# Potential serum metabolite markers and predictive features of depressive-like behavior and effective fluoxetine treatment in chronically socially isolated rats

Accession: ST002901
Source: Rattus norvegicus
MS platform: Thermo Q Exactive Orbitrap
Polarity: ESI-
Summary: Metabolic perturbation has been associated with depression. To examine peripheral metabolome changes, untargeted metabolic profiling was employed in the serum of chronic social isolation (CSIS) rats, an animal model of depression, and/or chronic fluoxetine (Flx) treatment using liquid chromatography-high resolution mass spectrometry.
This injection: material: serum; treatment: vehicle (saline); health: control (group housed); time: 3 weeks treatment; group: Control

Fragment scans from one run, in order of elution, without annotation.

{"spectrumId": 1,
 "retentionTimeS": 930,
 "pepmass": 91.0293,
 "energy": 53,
 "peaks": [[63.0248, 30], [76.9560, 33], [87.0147, 28], [91.0293, 100]]}

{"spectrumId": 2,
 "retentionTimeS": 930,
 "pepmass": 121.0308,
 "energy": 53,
 "peaks": [[77.8416, 11], [106.4355, 12], [107.7489, 11], [121.0309, 100]]}

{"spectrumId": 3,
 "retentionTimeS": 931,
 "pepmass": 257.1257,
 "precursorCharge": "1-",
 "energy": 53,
 "peaks": [[62.8853, 45], [67.0304, 56], [88.9057, 60], [91.9736, 51], [142.0626, 100], [180.2251, 63], [183.9621, 63], [246.1757, 64], [257.1243, 68]]}

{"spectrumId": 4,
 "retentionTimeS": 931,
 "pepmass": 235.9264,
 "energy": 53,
 "peaks": [[53.8945, 84], [54.6752, 84], [59.9166, 81], [61.9524, 96], [62.3146, 93], [81.6342, 86], [224.2959, 100]]}

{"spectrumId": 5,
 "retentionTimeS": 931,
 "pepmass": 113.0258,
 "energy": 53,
 "peaks": [[50.0229, 5], [54.6429, 5], [64.2139, 5], [68.9958, 100]]}

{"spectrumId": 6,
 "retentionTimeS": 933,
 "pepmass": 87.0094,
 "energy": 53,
 "peaks": [[55.1226, 14], [60.1841, 14], [64.6171, 17], [71.5550, 18], [87.0094, 100]]}

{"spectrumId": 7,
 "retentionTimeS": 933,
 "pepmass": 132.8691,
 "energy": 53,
 "peaks": [[51.6175, 6], [71.8533, 7], [92.9390, 7], [96.6264, 6], [112.3570, 7], [130.5682, 8], [132.8692, 100]]}

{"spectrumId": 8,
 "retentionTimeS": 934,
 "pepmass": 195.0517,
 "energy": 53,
 "peaks": [[58.8884, 35], [65.0211, 42], [75.0092, 100], [107.0263, 48], [134.9902, 45], [148.9025, 50], [177.1490, 43]]}

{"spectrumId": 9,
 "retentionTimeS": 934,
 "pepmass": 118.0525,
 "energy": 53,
 "peaks": [[74.0253, 100], [86.4594, 74], [97.3565, 75]]}

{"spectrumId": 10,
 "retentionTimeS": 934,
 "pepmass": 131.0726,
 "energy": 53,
 "peaks": [[65.0709, 36], [69.0343, 51], [74.9939, 91], [83.0077, 35], [102.9904, 92], [131.0723, 100]]}

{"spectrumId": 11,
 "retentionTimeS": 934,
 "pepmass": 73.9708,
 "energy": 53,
 "peaks": [[50.1010, 78], [53.5425, 88], [66.8652, 80], [69.9547, 84], [73.9710, 100]]}

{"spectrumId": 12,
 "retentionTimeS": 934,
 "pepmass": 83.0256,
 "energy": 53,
 "peaks": [[52.0037, 34], [73.8042, 33], [77.8779, 39], [83.0257, 100]]}

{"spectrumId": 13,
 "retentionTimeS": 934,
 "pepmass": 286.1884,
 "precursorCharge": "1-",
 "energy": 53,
 "peaks": [[91.9753, 100], [94.9815, 62], [168.1505, 67], [255.0402, 66]]}

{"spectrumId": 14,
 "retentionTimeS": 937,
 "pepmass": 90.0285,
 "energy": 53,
 "peaks": [[53.1589, 5], [62.0596, 5], [67.1115, 6], [71.2540, 5], [80.1792, 5], [81.4156, 6], [84.5908, 5], [90.0285, 100]]}

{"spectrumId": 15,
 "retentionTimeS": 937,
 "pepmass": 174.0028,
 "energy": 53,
 "peaks": [[61.9883, 100], [70.0952, 4], [113.9421, 5], [130.0874, 5], [131.9533, 5], [152.9708, 5], [162.1724, 4]]}

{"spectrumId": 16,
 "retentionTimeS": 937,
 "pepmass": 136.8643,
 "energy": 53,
 "peaks": [[52.6170, 20], [68.2336, 19], [93.0356, 86], [105.4297, 23], [106.0137, 23], [136.8641, 100]]}

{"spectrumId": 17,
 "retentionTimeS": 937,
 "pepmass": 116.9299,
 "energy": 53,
 "peaks": [[57.9957, 28], [59.0136, 33], [99.9269, 100], [116.9301, 87]]}

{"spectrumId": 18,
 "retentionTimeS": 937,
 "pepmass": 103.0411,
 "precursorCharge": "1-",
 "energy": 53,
 "peaks": [[67.6547, 90], [72.7655, 94], [85.4258, 100], [99.4972, 96]]}

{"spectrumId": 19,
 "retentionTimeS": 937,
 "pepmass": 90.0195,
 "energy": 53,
 "peaks": [[74.6926, 94], [75.8816, 100]]}

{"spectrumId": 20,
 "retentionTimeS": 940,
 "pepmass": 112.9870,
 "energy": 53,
 "peaks": [[54.4413, 3], [68.9958, 100], [69.1155, 4], [101.2949, 3], [101.9236, 3], [103.5992, 4]]}

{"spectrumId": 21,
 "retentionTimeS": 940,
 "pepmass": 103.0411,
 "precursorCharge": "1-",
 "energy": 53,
 "peaks": [[57.0343, 19], [59.0138, 100], [73.0296, 49], [94.9457, 17], [103.0412, 62]]}

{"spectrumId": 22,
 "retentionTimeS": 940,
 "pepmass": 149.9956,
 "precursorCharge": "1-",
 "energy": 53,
 "peaks": [[52.5277, 79], [53.7204, 82], [54.3169, 89], [93.2556, 100], [100.0531, 90], [105.2887, 83], [125.3995, 92]]}

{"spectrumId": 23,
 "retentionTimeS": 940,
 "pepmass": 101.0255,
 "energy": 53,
 "peaks": [[73.2517, 51], [94.3926, 58], [101.0257, 100]]}

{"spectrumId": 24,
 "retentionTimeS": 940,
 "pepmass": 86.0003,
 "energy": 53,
 "peaks": [[62.0898, 20], [63.0043, 21], [63.9404, 22], [65.0123, 21], [86.0002, 100]]}

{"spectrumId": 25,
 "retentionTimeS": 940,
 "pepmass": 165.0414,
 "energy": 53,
 "peaks": [[51.3523, 42], [69.5975, 54], [71.2611, 58], [75.0091, 100], [89.9194, 52], [133.8097, 54], [139.0237, 58]]}

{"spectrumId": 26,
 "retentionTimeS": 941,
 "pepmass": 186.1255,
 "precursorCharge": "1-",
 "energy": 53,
 "peaks": [[66.9275, 37], [126.1503, 47], [129.9955, 41], [159.9721, 46], [168.1146, 91], [186.1252, 100]]}

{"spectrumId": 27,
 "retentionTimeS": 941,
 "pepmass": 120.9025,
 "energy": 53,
 "peaks": [[74.4466, 84], [76.9954, 82], [80.2890, 77], [98.6258, 100], [113.9422, 89]]}

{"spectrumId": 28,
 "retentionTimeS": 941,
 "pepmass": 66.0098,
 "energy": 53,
 "peaks": [[55.9566, 6], [57.0801, 6], [66.0064, 14], [66.0097, 100]]}

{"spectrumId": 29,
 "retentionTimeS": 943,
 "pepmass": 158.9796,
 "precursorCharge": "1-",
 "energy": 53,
 "peaks": [[53.0004, 5], [57.9659, 5], [64.9049, 7], [102.9900, 100], [130.9849, 95]]}

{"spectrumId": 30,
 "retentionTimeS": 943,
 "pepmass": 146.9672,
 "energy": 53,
 "peaks": [[58.9589, 6], [61.9883, 100], [66.9981, 5], [80.9622, 5], [87.9260, 9], [89.0249, 9], [95.9466, 6], [102.9498, 8], [107.8690, 5], [111.0154, 6]]}

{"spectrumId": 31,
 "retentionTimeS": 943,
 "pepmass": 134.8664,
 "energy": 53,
 "peaks": [[75.0091, 20], [76.0965, 5], [91.9739, 7], [104.8715, 6], [134.8669, 100]]}

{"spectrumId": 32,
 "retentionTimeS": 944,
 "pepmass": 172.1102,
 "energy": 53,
 "peaks": [[51.0462, 18], [57.0455, 31], [97.9548, 20], [127.8594, 25], [172.1104, 100]]}

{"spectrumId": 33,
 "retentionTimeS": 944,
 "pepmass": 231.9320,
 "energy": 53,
 "peaks": [[64.6843, 80], [67.1637, 71], [68.3141, 84], [69.1875, 74], [70.2599, 73], [70.8613, 87], [83.8081, 85], [93.1084, 87], [96.7527, 100], [117.9241, 90], [121.2373, 84], [129.2328, 95], [133.7638, 93], [176.7298, 88], [183.8042, 99]]}

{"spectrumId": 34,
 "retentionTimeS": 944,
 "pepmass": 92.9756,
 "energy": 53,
 "peaks": [[50.2491, 90], [50.3392, 83], [54.4550, 84], [58.8564, 100], [74.4555, 83]]}

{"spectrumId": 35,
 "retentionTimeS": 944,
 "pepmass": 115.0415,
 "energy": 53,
 "peaks": [[57.7677, 94], [59.6227, 86], [61.4312, 84], [63.3209, 79], [75.6334, 87], [104.4452, 100]]}

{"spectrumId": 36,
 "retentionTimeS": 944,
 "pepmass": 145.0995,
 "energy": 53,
 "peaks": [[51.4254, 34], [51.8566, 43], [52.1485, 38], [59.4506, 40], [60.1169, 35], [75.2224, 43], [94.9537, 40], [105.7255, 43], [145.0987, 100]]}

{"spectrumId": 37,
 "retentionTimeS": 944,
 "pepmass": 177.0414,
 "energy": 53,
 "peaks": [[61.9885, 78], [62.9971, 67], [67.8965, 64], [71.0137, 96], [91.9764, 100], [110.8803, 73]]}

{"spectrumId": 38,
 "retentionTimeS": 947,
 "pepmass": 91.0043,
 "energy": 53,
 "peaks": [[54.6198, 100], [56.9864, 83], [57.4602, 76], [57.9947, 87], [71.8498, 85]]}

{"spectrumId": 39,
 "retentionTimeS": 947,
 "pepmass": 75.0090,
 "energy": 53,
 "peaks": [[54.5954, 7], [55.6058, 5], [56.9191, 6], [57.7861, 7], [58.8156, 6], [63.6786, 6], [70.1600, 5], [75.0090, 100]]}

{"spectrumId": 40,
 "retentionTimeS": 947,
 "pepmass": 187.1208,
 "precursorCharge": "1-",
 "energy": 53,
 "peaks": [[51.9601, 11], [63.3803, 12], [72.1901, 16], [90.5560, 11], [112.9547, 15], [145.0995, 100], [166.7557, 12]]}
